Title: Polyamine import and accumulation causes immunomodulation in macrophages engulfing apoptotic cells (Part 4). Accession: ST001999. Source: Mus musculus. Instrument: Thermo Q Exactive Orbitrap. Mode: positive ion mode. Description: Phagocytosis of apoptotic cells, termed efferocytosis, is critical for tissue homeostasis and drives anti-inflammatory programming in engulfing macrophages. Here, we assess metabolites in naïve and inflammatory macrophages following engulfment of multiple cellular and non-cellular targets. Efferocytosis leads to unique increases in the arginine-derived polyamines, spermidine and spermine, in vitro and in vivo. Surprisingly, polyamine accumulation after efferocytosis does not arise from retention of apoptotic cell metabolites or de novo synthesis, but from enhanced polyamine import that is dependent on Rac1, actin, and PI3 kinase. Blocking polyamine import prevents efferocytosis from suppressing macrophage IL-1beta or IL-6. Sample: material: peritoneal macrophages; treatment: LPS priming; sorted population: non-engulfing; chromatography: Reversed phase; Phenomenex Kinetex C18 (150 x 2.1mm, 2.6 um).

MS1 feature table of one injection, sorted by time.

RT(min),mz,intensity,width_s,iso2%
4.02,114.020,2.2e5,27,-
4.02,141.138,1.8e5,3,-
4.02,197.013,2.0e5,8,-
4.02,150.056,1.6e5,5,-
4.02,407.823,1.5e5,2,-
4.03,159.083,1.5e5,3,-
4.03,91.505,7.9e5,8,-
4.03,133.520,2.2e5,8,-
4.03,285.456,1.6e5,5,-
4.03,184.017,1.3e5,3,-
4.04,175.993,1.6e5,2,-
4.04,182.977,7.5e5,6,-
4.04,142.122,2.0e5,8,-
4.04,216.983,1.6e5,3,-
4.04,202.015,1.3e5,3,-
4.04,213.146,1.1e5,3,-
4.05,115.519,2.0e5,9,-
4.05,214.011,1.5e5,3,-
4.05,188.512,3.1e5,11,-
4.05,331.914,1.8e5,20,-
4.05,208.190,1.4e5,2,-
4.05,111.066,1.2e5,3,-
4.06,97.969,8.9e5,19,-
4.06,164.979,2.4e5,12,-
4.06,333.930,2.3e5,28,-
4.06,289.888,2.0e5,9,-
4.06,112.520,7.6e5,4,-
4.06,156.976,3.3e5,9,-
4.06,286.891,1.7e5,11,-
4.06,209.042,1.3e5,3,-
4.06,84.960,1.3e5,2,-
4.06,131.081,1.3e5,3,-
4.07,199.996,1.9e5,9,-
4.07,95.044,1.8e5,4,-
4.08,84.067,1.6e5,2,-
4.08,146.973,1.4e5,3,-
4.08,141.066,1.4e5,5,-
4.08,172.152,1.3e5,4,-
4.08,235.972,2.7e5,12,-
4.08,168.993,1.8e5,10,-
4.08,155.003,1.7e5,6,-
4.08,220.462,1.6e5,4,-
4.08,390.836,1.6e5,7,-
4.08,101.035,1.5e5,8,-
4.08,314.928,1.0e5,2,-
4.09,67.996,1.3e5,3,-
4.09,167.990,1.3e5,2,-
4.10,153.011,9.2e5,18,-
4.10,201.990,6.0e5,24,-
4.10,96.961,5.3e5,6,-
4.10,138.480,4.5e5,29,-
4.10,258.885,3.7e5,14,-
4.10,225.986,3.2e5,12,-
4.10,211.003,2.4e5,15,-
4.10,201.983,2.4e5,8,-
4.10,112.956,1.5e5,8,-
4.10,89.002,1.4e5,3,-
4.10,155.012,1.3e5,2,-
4.10,182.977,7.2e5,7,-
4.10,277.964,2.7e5,10,-
4.10,187.959,1.8e5,18,-
4.10,141.139,1.2e5,5,-
4.11,299.912,1.1e6,12,-
4.11,245.993,2.7e5,9,-
4.11,163.491,2.3e5,13,-
4.11,297.916,2.0e5,12,-
4.11,199.997,1.9e5,13,-
4.11,142.967,1.3e5,6,-
4.11,193.929,1.2e5,3,-
4.11,122.060,1.2e5,3,-
4.11,88.510,1.1e6,12,-
4.11,168.484,1.1e6,9,-
4.11,147.970,7.3e5,10,-
4.11,112.520,5.2e5,10,-
4.11,190.993,4.4e5,19,-
4.11,184.961,3.2e5,20,-
4.11,220.935,2.6e5,12,-
4.11,288.918,2.3e5,19,-
4.11,127.967,2.2e5,19,-
4.11,388.843,1.8e5,12,-
4.11,271.894,1.6e5,9,-
4.11,89.071,1.5e5,4,-
4.12,209.946,4.3e5,28,-
4.12,296.859,2.7e5,15,-
4.12,242.998,2.6e5,4,-
4.12,449.813,2.3e5,15,-
4.12,210.488,2.0e5,12,-
4.12,435.813,1.9e5,10,-
4.12,277.023,1.6e5,18,-
4.12,110.035,2.2e5,8,-
4.12,179.063,1.0e5,1,-
4.13,190.003,2.3e5,16,-
4.13,274.901,2.0e5,17,-
4.13,124.544,1.3e5,3,-
4.13,247.943,1.3e5,3,-
4.13,197.992,1.4e6,14,-
4.13,217.998,9.0e5,13,-
4.13,200.991,7.6e5,14,-
4.13,303.883,6.0e5,12,-
4.13,167.982,5.6e5,13,-
4.13,197.000,3.3e5,26,-
4.13,172.996,2.7e5,10,-
4.13,175.012,2.5e5,11,-
4.13,170.469,2.5e5,12,-
4.13,117.935,2.3e5,22,-
4.13,133.520,2.0e5,2,-
4.14,119.517,1.9e5,2,-
4.14,135.992,1.1e5,2,-
4.14,182.977,7.3e5,8,-
4.14,204.966,5.5e5,28,-
4.14,159.965,3.3e5,12,-
4.14,306.891,1.8e5,13,-
4.14,317.899,1.3e5,3,-
4.14,143.011,1.1e5,3,-
4.15,111.985,8.8e5,20,-
4.15,404.815,7.1e5,17,-
4.15,169.997,5.1e5,16,-
4.15,300.920,4.6e5,24,-
4.15,170.980,2.9e5,8,-
4.15,214.003,2.4e5,16,-
4.15,275.888,2.2e5,18,-
4.15,184.181,1.6e5,22,-
4.15,349.017,7.7e5,14,-
4.15,232.998,5.0e5,17,-
4.15,173.988,2.7e5,12,-
4.15,316.914,2.6e5,24,-
4.15,199.000,2.5e5,25,-
4.15,215.983,2.4e5,5,-
4.15,332.885,2.0e5,5,-
4.15,171.034,1.6e5,5,-
4.15,122.060,1.4e5,3,-
4.15,184.485,1.3e5,8,-
4.16,124.039,1.3e5,6,-
4.16,187.988,1.1e5,2,-
4.16,153.091,1.2e5,3,-
4.18,294.862,7.8e5,18,-
4.18,280.021,2.9e5,13,-
4.18,260.924,1.8e5,16,-
4.18,170.980,1.7e5,1,-
4.18,402.820,1.6e5,18,-
4.18,206.938,1.5e5,6,-
4.18,94.546,1.3e5,4,-
4.18,318.907,1.2e5,2,-
4.18,293.854,1.1e5,2,-
4.18,155.004,1.0e5,4,-
4.18,351.012,2.9e5,16,-
4.18,118.065,1.9e5,24,-
4.19,290.912,2.7e5,30,-
4.19,218.033,1.6e5,32,-
4.20,68.994,1.3e6,13,-
4.20,326.872,1.3e5,4,-
4.20,187.988,9.3e4,2,-
4.20,113.007,2.8e5,21,-
4.20,183.982,2.5e5,2,-
4.20,126.955,1.8e5,26,-
4.20,489.967,1.4e5,5,-
4.20,213.147,1.2e5,3,-
4.20,243.996,1.1e5,5,-
4.21,110.016,1.2e6,11,-
4.21,154.984,6.5e5,15,-
4.21,113.960,2.3e5,13,-
4.21,332.922,1.8e5,18,-
4.21,95.044,1.2e5,6,-
4.21,141.952,1.1e5,2,-
4.21,318.791,1.0e5,3,-
4.21,117.028,4.9e5,11,-
4.21,189.959,2.7e5,16,-
4.21,236.938,2.6e5,34,-
4.21,127.023,2.1e5,13,-
4.21,154.486,1.7e5,4,-
4.22,363.789,1.5e5,7,-
4.22,238.927,1.5e5,6,-
4.22,195.122,1.3e5,4,-
4.22,424.948,1.2e5,6,-
4.22,157.097,1.2e5,2,-
4.22,182.022,1.1e5,3,-
4.22,225.007,1.0e5,2,-
4.23,80.050,1.2e5,2,-
4.23,81.521,1.1e6,2,-
4.23,302.895,2.9e5,18,-
4.23,390.836,1.3e5,3,-
4.24,159.962,3.1e5,36,-
4.24,251.023,2.5e5,17,-
4.24,90.009,7.2e5,3,-
4.24,142.967,1.2e5,3,-
4.25,237.992,3.4e5,30,-
4.25,224.996,2.7e5,29,-
4.25,172.996,2.2e5,7,-
4.25,184.485,1.6e5,3,-
4.25,94.504,1.3e5,6,-
4.25,176.952,1.2e5,3,-
4.25,149.082,9.9e4,7,-
4.25,130.966,1.3e6,36,-
4.25,156.966,7.8e5,30,-
4.25,190.966,3.1e5,31,-
4.25,215.983,2.6e5,9,-
4.25,163.491,1.6e5,10,-
4.25,317.899,8.7e4,4,-
4.26,138.980,1.4e5,21,-
4.26,160.965,1.4e5,27,-
4.26,336.801,1.2e5,12,-
4.27,259.893,1.7e5,19,-
4.27,83.064,2.7e5,2,-
4.27,134.117,8.9e4,3,-
4.28,72.938,5.6e5,37,-
4.28,183.982,2.1e5,6,-
4.28,127.972,1.9e5,21,-
4.28,141.952,1.4e5,5,-
4.28,305.899,5.7e5,14,-
4.28,159.965,3.2e5,2,-
4.28,98.016,2.3e5,9,-
4.28,295.870,1.6e5,15,-
4.28,417.845,1.6e5,23,-
4.28,332.885,1.2e5,7,-
4.29,271.916,6.9e5,47,-
4.29,173.000,3.0e5,25,-
4.29,289.926,1.6e5,25,-
4.29,112.967,8.1e5,44,-
4.29,90.009,6.4e5,6,-
4.29,285.893,3.5e5,23,-
4.29,139.123,2.5e5,32,-
4.29,277.859,1.7e5,14,-
4.29,170.981,1.6e5,9,-
4.29,141.952,1.5e5,9,-
4.29,289.888,1.5e5,13,-
4.29,158.954,1.1e5,11,-
4.29,253.026,1.0e5,15,-
4.29,388.843,9.6e4,3,-
4.30,152.082,1.3e5,10,-
4.30,182.977,5.9e5,6,-
4.30,99.011,5.0e5,20,-
4.30,113.968,2.2e5,3,-
4.30,267.042,1.8e5,29,-
4.30,363.788,1.3e5,6,-
4.30,112.956,1.3e5,15,-
4.30,114.961,1.3e5,26,-
4.30,151.097,1.0e5,3,-
4.30,137.037,1.0e5,3,-
4.30,157.006,9.8e4,4,-
4.31,107.518,3.8e5,20,-
4.31,174.976,1.8e5,33,-
4.31,99.514,1.7e5,18,-
4.31,157.097,1.1e5,4,-
4.31,156.102,9.5e4,3,-
4.31,114.967,7.6e5,31,-
4.31,113.108,4.7e5,26,-
4.32,115.519,2.2e5,17,-
4.32,143.106,1.3e5,4,-
4.32,112.520,2.9e5,7,-
4.33,99.013,8.6e5,29,-
4.33,182.977,4.1e5,11,-
4.33,98.509,3.8e5,13,-
4.33,169.990,2.4e5,21,-
4.33,142.967,1.6e5,15,-
4.33,141.952,1.6e5,3,-
4.33,168.919,9.5e4,7,-
4.33,155.081,9.3e4,4,-
4.33,201.972,9.1e4,4,-
4.33,115.964,1.2e6,12,-
4.33,132.975,2.3e5,30,-
4.33,167.107,1.1e5,4,-
4.34,125.964,3.1e5,39,-
4.34,193.929,2.0e5,17,-
4.34,202.975,1.8e5,28,-
4.34,486.959,1.4e5,15,-
4.34,142.122,1.0e5,6,-
4.34,221.993,9.8e4,2,-
4.34,109.516,9.4e4,3,-
4.34,128.971,9.3e4,6,-
4.34,314.848,9.2e4,4,-
4.35,318.791,8.7e4,4,-
4.36,110.017,6.7e5,11,-
4.36,133.927,1.8e5,34,-
4.36,179.063,8.3e4,3,-
4.36,112.510,1.3e5,2,-
4.38,114.021,1.4e5,10,-
4.38,85.040,9.6e4,3,-
4.38,138.028,1.6e5,26,-
4.39,115.964,1.1e6,3,-
4.39,126.055,9.4e4,2,-
4.39,141.964,1.3e5,4,-
4.40,90.092,3.9e5,29,-
4.40,100.932,2.4e5,42,-
4.40,119.517,1.5e5,13,-
4.40,85.065,1.0e5,5,-
4.40,155.070,6.9e4,5,-
4.40,182.978,3.7e5,6,-
4.40,256.002,2.1e5,24,-
4.40,130.977,1.8e5,30,-
4.40,156.102,1.1e5,3,-
4.40,176.952,1.0e5,9,-
4.40,303.920,9.6e4,5,-
4.40,248.900,9.6e4,4,-
4.40,94.504,9.5e4,6,-
4.40,185.153,9.2e4,2,-
4.40,139.112,9.1e4,3,-
4.40,120.081,8.7e4,3,-
4.40,144.138,8.6e4,14,-
4.41,173.977,9.9e4,21,-
4.41,160.983,9.3e4,5,-
4.43,272.901,7.7e4,2,-
4.43,154.985,2.5e5,6,-
4.43,201.972,1.1e5,5,-
4.44,103.510,4.1e5,27,-
4.44,164.979,1.2e5,2,-
4.45,127.050,7.1e4,2,-
4.45,105.017,1.2e5,13,-
4.45,168.990,1.1e5,23,-
4.45,176.013,8.8e4,4,-
4.45,143.975,8.0e4,5,-
4.46,113.968,2.4e5,14,-
4.46,100.014,1.9e5,6,-
4.46,95.050,1.8e5,40,-
4.46,112.520,1.6e5,3,-
4.46,119.517,1.2e5,5,-
4.46,140.982,9.9e4,6,-
4.46,139.963,1.1e6,38,-
4.46,87.005,5.8e5,28,-
4.46,140.962,4.7e5,46,-
4.46,124.039,1.4e5,2,-
4.46,314.849,1.0e5,3,-
4.46,185.153,9.9e4,5,-
4.46,248.900,9.3e4,19,-
4.46,112.510,9.0e4,5,-
4.46,112.956,8.5e4,6,-
4.46,158.968,6.5e4,3,-
4.48,160.969,2.0e5,35,-
4.48,125.972,1.0e5,18,-
4.48,157.133,1.1e5,27,-
4.48,277.859,9.8e4,11,-
4.48,214.986,7.6e4,3,-
4.51,192.979,1.1e6,34,-
4.51,142.962,5.1e5,37,-
4.51,177.979,3.8e5,33,-
4.51,158.972,3.6e5,32,-
4.51,141.139,2.3e5,20,-
4.51,143.154,1.3e5,34,-
4.51,295.896,8.0e4,2,-
4.51,158.954,7.1e4,8,-
4.51,90.009,2.3e5,3,-
4.51,132.978,2.2e5,32,-
4.51,114.022,1.4e5,5,-
4.51,211.940,1.1e5,27,-
4.51,201.972,1.1e5,14,-
4.51,314.848,7.5e4,4,-
4.51,228.232,7.2e4,6,-
4.52,90.948,2.5e5,36,-
4.52,112.520,1.4e5,3,-
4.52,331.914,7.5e4,24,-
4.52,191.001,8.3e4,5,-
4.54,90.009,2.1e5,2,-
4.54,114.022,1.5e5,2,-
4.54,101.528,8.7e4,4,-
4.54,184.485,8.6e4,8,-
4.54,115.039,8.4e4,25,-
4.54,286.891,7.8e4,5,-
4.54,153.127,7.7e4,3,-
4.54,113.096,6.6e4,3,-
4.54,124.039,1.3e5,3,-
4.54,145.000,8.5e4,6,-
4.55,159.976,8.1e4,3,-
4.55,163.940,7.4e4,2,-
4.56,110.017,2.2e5,12,-
4.56,112.520,1.4e5,1,-
4.56,128.971,9.6e4,11,-
4.56,183.138,8.6e4,3,-
4.56,111.044,8.3e4,5,-
4.56,117.055,8.3e4,4,-
4.56,176.952,8.2e4,2,-
4.56,227.200,8.0e4,6,-
4.56,115.519,8.4e4,5,-
4.57,176.013,9.2e4,10,-
4.57,102.067,8.7e4,6,-
4.57,283.262,7.3e4,9,-
4.57,118.943,2.0e5,33,-
4.58,124.039,1.2e5,4,-
4.58,122.068,7.8e4,2,-
4.58,111.067,6.6e4,7,-
4.59,114.021,1.3e5,4,-
4.59,486.960,7.9e4,7,-
4.59,179.063,7.2e4,9,-
4.59,288.918,9.6e4,7,-
4.59,159.975,9.2e4,2,-
4.59,303.920,9.1e4,23,-
4.59,153.956,8.5e4,4,-
4.59,182.950,7.9e4,27,-
4.59,112.051,7.6e4,9,-
4.59,193.973,6.9e4,6,-
4.60,98.516,2.2e5,15,-
4.60,105.520,2.1e5,32,-
4.60,99.515,8.4e4,2,-
4.60,138.055,7.6e4,2,-
4.60,145.050,6.8e4,4,-
4.60,158.154,7.2e4,5,-
4.61,105.017,7.4e4,4,-
4.62,199.132,7.1e4,5,-
4.62,136.112,6.5e4,3,-
4.62,73.085,5.7e4,3,-
4.63,124.039,1.4e5,1,-
4.63,209.153,9.9e4,3,-
